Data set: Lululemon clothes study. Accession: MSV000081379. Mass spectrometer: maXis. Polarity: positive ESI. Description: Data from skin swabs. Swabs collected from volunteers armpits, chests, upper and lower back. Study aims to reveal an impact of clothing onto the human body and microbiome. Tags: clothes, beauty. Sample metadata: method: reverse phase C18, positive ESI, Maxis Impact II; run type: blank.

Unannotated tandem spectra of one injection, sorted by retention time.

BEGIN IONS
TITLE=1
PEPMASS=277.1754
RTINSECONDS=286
133.106 23
149.083 17
163.113 16
165.036 17
171.140 19
222.131 17
235.080 16
249.206 16
250.176 19
277.176 100
END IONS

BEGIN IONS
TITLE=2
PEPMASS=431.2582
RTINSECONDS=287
125.094 60
227.125 100
243.162 65
245.138 54
335.184 61
395.281 71
411.266 42
413.275 51
415.229 55
429.254 49
END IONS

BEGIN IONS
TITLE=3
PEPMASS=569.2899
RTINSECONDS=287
177.128 19
189.130 21
213.112 19
227.128 19
409.232 21
535.322 20
566.375 41
567.308 36
567.352 33
569.294 100
END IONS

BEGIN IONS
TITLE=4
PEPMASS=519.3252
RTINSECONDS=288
173.091 10
225.150 12
249.140 14
307.161 9
309.145 9
419.239 11
501.319 17
517.281 17
517.314 24
519.324 100
END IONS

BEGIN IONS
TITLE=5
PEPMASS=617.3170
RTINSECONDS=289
163.111 26
181.118 32
189.112 52
213.111 27
227.126 100
385.227 29
415.233 73
416.238 32
431.220 33
615.343 44
END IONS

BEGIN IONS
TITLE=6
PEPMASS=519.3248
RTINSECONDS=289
191.104 19
227.126 27
261.112 24
269.138 23
270.141 35
462.290 22
501.316 32
503.332 30
517.315 22
519.324 100
END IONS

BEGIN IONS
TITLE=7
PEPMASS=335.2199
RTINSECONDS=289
171.064 10
197.038 9
217.195 9
243.107 10
269.104 9
280.183 9
281.214 10
318.214 13
319.227 11
335.217 100
END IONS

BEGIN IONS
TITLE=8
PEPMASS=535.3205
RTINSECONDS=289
189.113 39
217.141 38
355.208 51
359.240 39
373.222 49
387.235 75
393.234 39
515.321 70
533.310 60
535.324 100
END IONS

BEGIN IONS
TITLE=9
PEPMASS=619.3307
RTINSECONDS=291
227.127 100
245.136 42
247.129 44
335.218 67
393.229 85
413.219 47
431.232 46
601.329 41
602.383 43
617.366 84
END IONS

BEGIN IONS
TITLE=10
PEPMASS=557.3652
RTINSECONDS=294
189.112 45
209.151 40
227.128 100
245.138 86
271.166 40
277.213 39
369.259 42
521.337 89
537.337 68
539.352 64
END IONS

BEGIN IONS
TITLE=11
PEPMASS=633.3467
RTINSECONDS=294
151.072 37
151.110 39
191.106 33
227.127 97
251.122 43
427.230 38
441.250 38
577.317 33
597.328 34
633.350 100
END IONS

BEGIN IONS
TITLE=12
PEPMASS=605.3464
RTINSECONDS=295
227.126 100
369.229 48
387.236 49
397.216 49
415.247 47
445.240 41
569.306 42
585.324 35
587.348 47
603.375 66
END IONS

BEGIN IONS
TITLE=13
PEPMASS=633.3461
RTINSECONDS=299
125.097 34
189.112 47
227.128 95
387.238 34
399.234 44
415.231 67
427.234 75
445.244 100
569.326 34
615.337 45
END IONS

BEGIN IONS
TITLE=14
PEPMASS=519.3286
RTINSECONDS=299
175.115 22
184.076 22
191.105 25
291.195 27
359.164 25
400.268 24
462.289 24
517.273 40
517.317 65
519.326 100
END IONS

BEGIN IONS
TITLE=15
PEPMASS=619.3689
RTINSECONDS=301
183.102 56
187.134 48
215.130 58
227.127 81
245.139 53
373.214 53
459.245 66
599.346 84
601.368 54
617.370 100
END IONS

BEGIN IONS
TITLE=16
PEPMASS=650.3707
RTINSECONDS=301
159.116 84
227.126 100
245.141 70
291.153 78
310.156 71
391.210 64
465.218 64
633.352 64
648.337 72
650.377 82
END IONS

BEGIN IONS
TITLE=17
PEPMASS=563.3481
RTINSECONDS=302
189.112 38
213.111 33
217.143 36
227.131 32
359.236 47
387.237 90
529.336 51
547.343 53
561.337 78
563.353 100
END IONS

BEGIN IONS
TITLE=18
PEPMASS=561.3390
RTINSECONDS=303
227.128 47
363.215 40
369.228 37
387.238 50
525.291 33
541.301 33
547.343 45
559.284 40
559.330 50
561.343 100
END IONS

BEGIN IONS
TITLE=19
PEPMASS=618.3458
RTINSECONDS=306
125.100 28
189.110 28
227.127 87
228.131 30
401.220 28
413.216 86
583.308 100
584.314 39
601.330 59
618.349 61
END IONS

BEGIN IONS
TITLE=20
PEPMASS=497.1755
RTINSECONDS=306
123.064 16
233.081 27
277.070 29
295.190 18
381.099 23
461.326 18
463.300 24
477.327 18
494.273 19
497.177 100
END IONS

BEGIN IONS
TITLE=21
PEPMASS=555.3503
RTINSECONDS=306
109.065 35
165.126 30
189.113 35
209.152 32
227.130 34
229.145 30
235.148 32
245.158 43
279.234 30
555.348 100
END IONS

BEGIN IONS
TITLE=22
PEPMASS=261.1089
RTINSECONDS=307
114.092 20
139.078 23
143.104 18
151.103 25
173.094 18
186.127 19
196.182 18
200.084 22
207.134 20
261.110 100
END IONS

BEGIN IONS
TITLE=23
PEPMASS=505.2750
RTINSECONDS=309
261.111 18
317.173 97
318.176 40
357.246 16
453.282 16
487.350 20
503.229 16
503.299 45
503.338 63
505.276 100
END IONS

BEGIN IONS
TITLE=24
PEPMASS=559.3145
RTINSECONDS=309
125.098 68
171.104 62
227.127 73
371.205 91
401.246 62
407.179 62
544.330 100
556.371 62
557.358 64
557.367 74
END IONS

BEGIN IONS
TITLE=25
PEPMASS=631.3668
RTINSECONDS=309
227.130 100
245.143 26
319.178 27
387.238 26
401.219 30
415.238 38
471.260 24
599.342 30
613.371 25
629.268 24
END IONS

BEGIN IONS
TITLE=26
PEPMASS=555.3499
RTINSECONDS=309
98.936 21
155.106 33
227.131 20
275.196 26
279.198 23
291.193 25
377.246 22
537.328 26
553.349 22
555.349 100
END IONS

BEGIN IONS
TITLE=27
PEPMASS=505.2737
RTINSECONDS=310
83.085 26
127.073 25
265.138 29
317.172 83
318.179 32
474.279 26
487.339 26
503.298 54
503.334 47
505.273 100
END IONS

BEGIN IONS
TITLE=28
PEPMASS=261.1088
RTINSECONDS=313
124.120 25
161.135 22
187.153 22
207.139 30
219.113 30
225.146 20
227.136 27
227.172 23
228.166 19
261.108 100
END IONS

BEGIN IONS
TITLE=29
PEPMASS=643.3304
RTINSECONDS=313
171.102 33
213.109 32
227.060 41
227.129 58
246.075 33
454.189 23
457.242 25
467.347 28
641.282 100
643.335 26
END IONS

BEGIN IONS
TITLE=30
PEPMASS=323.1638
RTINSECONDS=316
95.088 15
133.098 15
145.069 15
169.098 15
176.085 42
187.079 15
247.173 18
259.173 24
281.117 22
323.164 100
END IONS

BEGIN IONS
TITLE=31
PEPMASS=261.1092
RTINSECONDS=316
145.107 25
199.076 26
210.159 16
219.057 20
225.180 15
233.083 15
243.135 20
243.163 16
253.132 22
261.109 100
END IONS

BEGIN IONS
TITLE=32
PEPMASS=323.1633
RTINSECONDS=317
107.049 16
130.026 11
151.076 11
176.083 39
177.091 11
207.099 16
229.127 11
233.094 16
321.200 22
323.165 100
END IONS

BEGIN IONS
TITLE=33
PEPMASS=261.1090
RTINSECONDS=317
109.100 25
119.085 14
139.076 24
145.103 15
207.142 15
225.147 22
227.163 21
234.152 21
244.176 17
261.110 100
END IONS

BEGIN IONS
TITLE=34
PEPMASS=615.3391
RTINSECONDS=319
137.097 49
227.127 99
239.130 54
257.159 47
259.159 60
391.204 63
427.237 77
441.244 49
579.319 66
597.330 100
END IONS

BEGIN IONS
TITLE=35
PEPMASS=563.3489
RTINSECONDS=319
156.111 18
159.111 17
249.147 23
337.197 26
410.726 18
447.267 25
525.337 18
561.290 26
561.342 66
563.350 100
END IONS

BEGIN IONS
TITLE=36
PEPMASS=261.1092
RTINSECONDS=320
127.102 19
135.118 26
162.133 16
165.090 21
175.088 21
191.141 16
207.111 17
225.145 25
243.191 28
261.110 100
END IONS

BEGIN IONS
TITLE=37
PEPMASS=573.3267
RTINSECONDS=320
123.080 43
189.110 33
193.121 37
227.126 84
245.143 60
335.213 49
369.227 44
385.219 100
555.327 39
556.323 54
END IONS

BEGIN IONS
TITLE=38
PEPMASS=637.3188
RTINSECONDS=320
133.062 14
227.128 25
329.204 14
355.189 18
398.271 17
601.362 17
603.326 20
621.401 16
635.362 36
637.319 100
END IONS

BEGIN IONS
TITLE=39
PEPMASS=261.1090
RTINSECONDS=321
161.092 31
172.073 25
203.117 33
205.120 22
225.153 20
227.163 19
228.154 21
235.171 18
243.166 20
261.110 100
END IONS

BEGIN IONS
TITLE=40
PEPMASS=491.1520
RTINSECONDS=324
105.033 10
106.037 3
149.061 17
160.993 10
285.064 5
334.097 100
335.099 8
371.078 10
475.106 13
476.110 3
END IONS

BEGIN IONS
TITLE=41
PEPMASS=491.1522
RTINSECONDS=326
105.033 25
149.059 18
160.989 6
179.002 5
197.012 6
334.097 100
335.096 7
336.091 7
475.107 17
476.114 5
END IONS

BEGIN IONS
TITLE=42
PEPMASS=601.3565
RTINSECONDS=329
213.112 58
227.127 100
228.131 67
320.168 53
337.104 52
383.208 56
401.220 55
423.248 47
581.326 78
599.339 52
END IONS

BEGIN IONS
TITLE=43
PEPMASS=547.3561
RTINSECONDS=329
165.179 22
177.112 18
183.138 18
185.112 20
233.076 24
337.104 72
343.230 19
545.318 42
545.348 67
547.359 100
END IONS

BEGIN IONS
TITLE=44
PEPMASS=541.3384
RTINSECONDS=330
97.027 39
125.096 38
143.107 38
171.102 48
189.113 44
353.233 33
369.227 41
399.238 87
523.328 44
541.337 100
END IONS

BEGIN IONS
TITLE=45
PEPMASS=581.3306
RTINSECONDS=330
227.133 36
265.145 29
267.122 29
267.157 49
337.102 52
393.230 32
409.222 49
579.348 100
579.400 29
581.333 94
END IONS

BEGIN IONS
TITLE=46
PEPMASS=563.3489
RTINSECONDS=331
167.105 22
189.113 24
245.138 26
355.217 21
357.230 22
447.270 26
543.314 22
561.291 24
561.337 40
563.353 100
END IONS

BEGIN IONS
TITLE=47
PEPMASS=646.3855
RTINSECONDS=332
137.093 42
223.156 35
227.130 43
295.181 38
315.125 35
331.193 33
337.102 100
419.235 35
439.778 35
627.384 54
END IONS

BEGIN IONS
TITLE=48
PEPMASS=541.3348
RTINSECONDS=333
111.079 49
121.101 48
153.089 43
215.138 45
227.126 80
399.239 100
400.227 49
412.309 44
505.348 66
541.338 47
END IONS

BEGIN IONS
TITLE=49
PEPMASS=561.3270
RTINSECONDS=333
227.131 61
239.130 46
247.101 39
295.195 56
346.219 40
369.225 41
505.312 42
541.329 52
543.310 55
559.318 100
END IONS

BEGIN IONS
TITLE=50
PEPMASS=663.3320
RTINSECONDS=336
171.119 26
351.170 34
451.321 45
473.273 33
484.709 28
629.387 34
647.456 30
660.369 28
661.386 64
663.341 100
END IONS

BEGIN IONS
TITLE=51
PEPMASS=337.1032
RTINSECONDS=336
171.132 7
208.178 8
230.102 7
231.139 7
263.078 8
292.220 8
321.238 11
335.181 9
335.224 13
337.106 100
END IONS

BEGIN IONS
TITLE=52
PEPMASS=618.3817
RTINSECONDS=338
127.113 43
189.113 44
227.129 100
415.231 35
416.234 56
431.263 35
583.349 46
615.342 54
615.382 39
616.361 48
END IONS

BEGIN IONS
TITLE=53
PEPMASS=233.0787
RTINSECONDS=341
102.080 14
144.073 26
161.092 18
209.061 10
233.077 100
END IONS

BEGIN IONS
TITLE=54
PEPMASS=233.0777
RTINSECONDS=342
135.119 16
136.123 19
178.018 10
198.147 15
205.195 11
217.134 14
217.199 16
233.077 100
END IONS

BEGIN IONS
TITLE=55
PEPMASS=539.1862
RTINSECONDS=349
139.114 13
161.095 20
223.168 16
227.127 14
331.181 20
505.362 12
521.350 17
537.303 16
537.336 18
539.187 100
END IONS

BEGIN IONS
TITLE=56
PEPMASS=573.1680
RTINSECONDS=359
105.071 4
209.115 4
227.129 5
233.078 13
234.082 4
245.138 4
313.275 6
381.095 4
555.348 4
573.174 100
END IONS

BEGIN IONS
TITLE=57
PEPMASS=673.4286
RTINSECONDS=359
153.132 78
183.108 73
207.139 82
209.151 93
249.188 69
447.289 84
558.362 69
655.426 82
671.359 89
671.413 100
END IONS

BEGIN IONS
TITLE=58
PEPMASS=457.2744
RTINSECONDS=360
97.101 13
185.091 16
243.154 12
267.161 11
277.221 11
327.223 12
349.232 11
448.731 10
455.323 11
457.280 100
END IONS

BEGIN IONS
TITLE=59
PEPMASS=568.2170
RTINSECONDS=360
149.060 100
193.088 73
209.133 19
271.222 21
341.102 79
342.104 20
353.236 30
437.275 19
565.304 22
568.223 33
END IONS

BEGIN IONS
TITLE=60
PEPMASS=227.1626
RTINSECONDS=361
99.042 27
123.077 17
127.074 23
127.115 46
149.059 19
151.115 31
176.099 20
191.132 22
209.026 18
209.152 100
END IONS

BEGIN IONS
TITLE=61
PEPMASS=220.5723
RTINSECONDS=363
105.032 100
139.165 23
145.071 23
147.095 27
160.990 25
161.061 35
175.111 23
178.992 22
215.035 31
215.984 25
END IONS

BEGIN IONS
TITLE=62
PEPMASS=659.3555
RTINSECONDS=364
135.100 8
163.072 12
165.089 12
198.147 9
317.209 16
319.218 13
365.135 100
366.141 31
639.417 8
640.421 9
END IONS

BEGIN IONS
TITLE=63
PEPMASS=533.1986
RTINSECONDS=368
99.044 10
163.076 24
295.085 10
301.106 12
362.124 100
363.133 16
399.113 15
503.138 21
521.146 15
531.359 11
END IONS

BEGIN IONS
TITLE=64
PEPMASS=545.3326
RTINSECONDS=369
189.115 26
213.114 38
227.130 100
357.229 41
371.127 29
371.248 49
383.211 37
401.219 61
527.321 62
543.345 21
END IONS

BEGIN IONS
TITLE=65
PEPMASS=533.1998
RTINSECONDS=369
160.983 15
163.078 17
272.155 12
362.093 13
362.126 100
363.133 19
382.117 14
503.139 32
521.148 16
531.367 19
END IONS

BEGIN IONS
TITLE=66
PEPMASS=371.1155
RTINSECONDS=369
105.032 100
121.099 22
163.076 54
164.080 47
183.137 38
269.163 23
296.035 23
340.158 24
360.179 23
367.060 30
END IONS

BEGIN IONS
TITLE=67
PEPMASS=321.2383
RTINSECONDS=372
121.097 13
159.124 25
177.094 18
191.113 15
199.172 22
263.133 25
287.241 12
289.154 17
295.114 15
321.240 100
END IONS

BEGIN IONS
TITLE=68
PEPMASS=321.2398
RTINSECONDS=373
93.068 16
101.076 17
111.118 17
114.094 16
133.107 17
141.077 19
165.128 17
221.169 16
263.217 12
321.236 100
END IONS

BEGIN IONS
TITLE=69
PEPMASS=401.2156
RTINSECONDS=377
159.032 38
169.012 53
187.023 97
188.029 32
215.022 100
243.090 51
271.080 97
272.081 36
299.122 26
299.150 36
END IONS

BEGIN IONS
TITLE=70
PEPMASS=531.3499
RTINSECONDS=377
227.131 78
245.140 69
343.249 100
369.228 50
371.242 63
372.243 58
387.243 52
513.345 91
529.322 74
531.356 57
END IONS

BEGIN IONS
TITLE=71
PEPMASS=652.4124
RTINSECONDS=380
133.086 10
184.074 100
185.076 8
221.153 8
269.147 8
325.183 8
337.103 13
365.163 10
650.450 11
652.417 48
END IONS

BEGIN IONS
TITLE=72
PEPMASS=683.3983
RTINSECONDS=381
211.095 17
227.130 17
283.145 18
413.236 16
637.356 68
638.352 31
650.386 16
680.925 19
681.434 47
683.406 100
END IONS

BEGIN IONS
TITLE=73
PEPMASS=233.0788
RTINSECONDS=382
147.093 19
217.148 17
233.081 100
END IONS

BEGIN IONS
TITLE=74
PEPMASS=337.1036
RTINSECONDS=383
135.096 23
139.116 32
182.071 24
196.142 27
234.241 22
288.163 43
332.388 21
335.164 23
335.218 22
337.107 100
END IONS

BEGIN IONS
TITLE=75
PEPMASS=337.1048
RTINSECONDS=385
107.085 25
164.147 31
191.176 26
217.075 28
273.191 20
290.205 29
291.187 23
298.105 28
319.189 23
337.104 100
END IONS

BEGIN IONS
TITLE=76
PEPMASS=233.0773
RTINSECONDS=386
174.146 15
176.977 15
218.071 16
233.079 100
END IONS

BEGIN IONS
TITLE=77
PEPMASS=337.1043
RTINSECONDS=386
121.098 32
151.076 26
161.132 24
175.096 24
183.172 26
307.057 26
319.196 27
319.292 27
335.204 29
337.103 100
END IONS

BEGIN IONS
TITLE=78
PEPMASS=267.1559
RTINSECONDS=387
100.084 21
103.096 20
135.077 21
143.109 20
147.118 22
175.115 18
207.096 16
238.146 21
240.074 19
267.157 100
END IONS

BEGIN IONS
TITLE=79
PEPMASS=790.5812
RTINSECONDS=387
87.048 35
121.066 22
133.087 51
177.107 24
227.131 26
281.231 23
366.138 21
440.249 28
788.489 22
790.592 100
END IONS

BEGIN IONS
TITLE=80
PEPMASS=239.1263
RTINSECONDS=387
98.910 5
99.082 20
105.033 31
117.090 24
137.133 20
160.120 23
163.078 100
223.203 30
END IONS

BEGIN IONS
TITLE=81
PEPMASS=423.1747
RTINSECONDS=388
121.097 78
127.075 75
167.107 78
180.984 78
191.143 92
223.090 90
242.006 80
299.265 100
345.180 82
346.683 92
END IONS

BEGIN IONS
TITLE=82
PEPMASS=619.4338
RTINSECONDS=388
124.085 6
147.118 5
165.087 5
431.276 7
611.404 5
616.468 6
617.321 6
617.369 6
617.419 7
619.439 100
END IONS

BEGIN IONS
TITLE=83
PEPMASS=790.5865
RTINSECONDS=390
177.114 16
223.164 26
335.251 15
429.242 16
614.935 16
744.473 15
773.556 15
787.453 17
787.511 16
790.592 100
END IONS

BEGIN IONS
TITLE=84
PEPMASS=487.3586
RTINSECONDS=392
121.104 5
133.089 5
137.122 5
178.118 4
195.138 5
329.218 5
395.735 5
396.285 5
485.342 13
487.361 100
END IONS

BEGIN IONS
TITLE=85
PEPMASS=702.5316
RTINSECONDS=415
133.084 29
177.113 23
184.074 29
189.112 19
265.163 22
326.121 15
669.451 20
685.506 22
700.445 19
702.533 100
END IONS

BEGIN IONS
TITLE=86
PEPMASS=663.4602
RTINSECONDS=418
137.131 10
218.042 10
319.271 10
325.223 11
338.105 10
339.289 10
412.363 10
429.283 10
661.419 17
663.465 100
END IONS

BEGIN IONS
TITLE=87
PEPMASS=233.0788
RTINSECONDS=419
131.084 20
230.062 19
233.080 100
END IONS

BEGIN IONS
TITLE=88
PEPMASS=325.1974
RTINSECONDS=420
107.083 14
135.080 13
151.094 12
167.146 26
207.133 22
262.227 12
307.263 13
307.290 14
323.305 12
325.198 100
END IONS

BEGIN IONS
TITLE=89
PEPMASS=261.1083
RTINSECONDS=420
178.163 12
217.063 12
226.901 9
227.165 18
237.179 6
261.110 100
END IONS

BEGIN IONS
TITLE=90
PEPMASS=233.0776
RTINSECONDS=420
110.074 15
163.148 12
178.031 4
179.111 10
191.140 21
215.175 20
233.080 100
END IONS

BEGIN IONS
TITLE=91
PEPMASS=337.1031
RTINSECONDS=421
97.064 16
116.102 18
193.125 17
249.155 15
291.152 12
291.197 19
319.253 18
321.245 12
335.291 18
337.104 100
END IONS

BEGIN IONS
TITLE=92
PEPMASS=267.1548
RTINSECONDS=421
102.092 5
193.147 19
199.174 24
207.133 16
237.220 12
237.232 16
249.148 45
267.156 100
END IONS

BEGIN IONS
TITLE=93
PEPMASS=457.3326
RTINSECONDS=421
91.045 77
144.980 79
147.120 98
170.104 81
229.039 93
229.145 84
261.152 79
289.179 81
305.258 79
394.962 100
END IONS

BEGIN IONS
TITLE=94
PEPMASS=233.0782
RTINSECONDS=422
144.889 3
156.988 13
187.095 10
216.137 8
217.110 13
233.080 100
END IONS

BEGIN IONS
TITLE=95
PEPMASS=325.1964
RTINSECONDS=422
85.104 24
121.101 23
125.058 19
153.162 21
217.122 23
277.868 19
286.307 20
307.091 29
313.225 28
325.199 100
END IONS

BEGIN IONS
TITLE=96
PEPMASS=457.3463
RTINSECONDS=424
173.097 10
175.154 9
187.139 10
191.174 9
239.171 9
250.229 9
285.240 10
311.041 11
421.275 10
457.350 100
END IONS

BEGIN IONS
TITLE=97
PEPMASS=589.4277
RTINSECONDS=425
171.103 8
213.109 9
277.198 9
299.241 9
340.699 10
371.181 8
435.312 8
575.351 9
587.449 9
589.427 100
END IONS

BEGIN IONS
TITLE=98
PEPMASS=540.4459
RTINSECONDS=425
140.038 33
178.117 27
209.101 28
323.229 28
327.162 28
507.371 34
523.422 80
524.424 31
537.304 26
540.452 100
END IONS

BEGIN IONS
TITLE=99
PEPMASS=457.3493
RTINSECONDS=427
133.087 12
141.165 15
151.108 15
182.079 13
199.127 17
256.139 15
257.211 13
263.166 13
455.358 13
457.351 100
END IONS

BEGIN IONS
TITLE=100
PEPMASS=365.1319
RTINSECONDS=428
95.085 21
105.065 18
133.085 19
139.146 27
227.031 19
251.216 28
285.290 20
347.313 17
363.191 20
365.136 100
END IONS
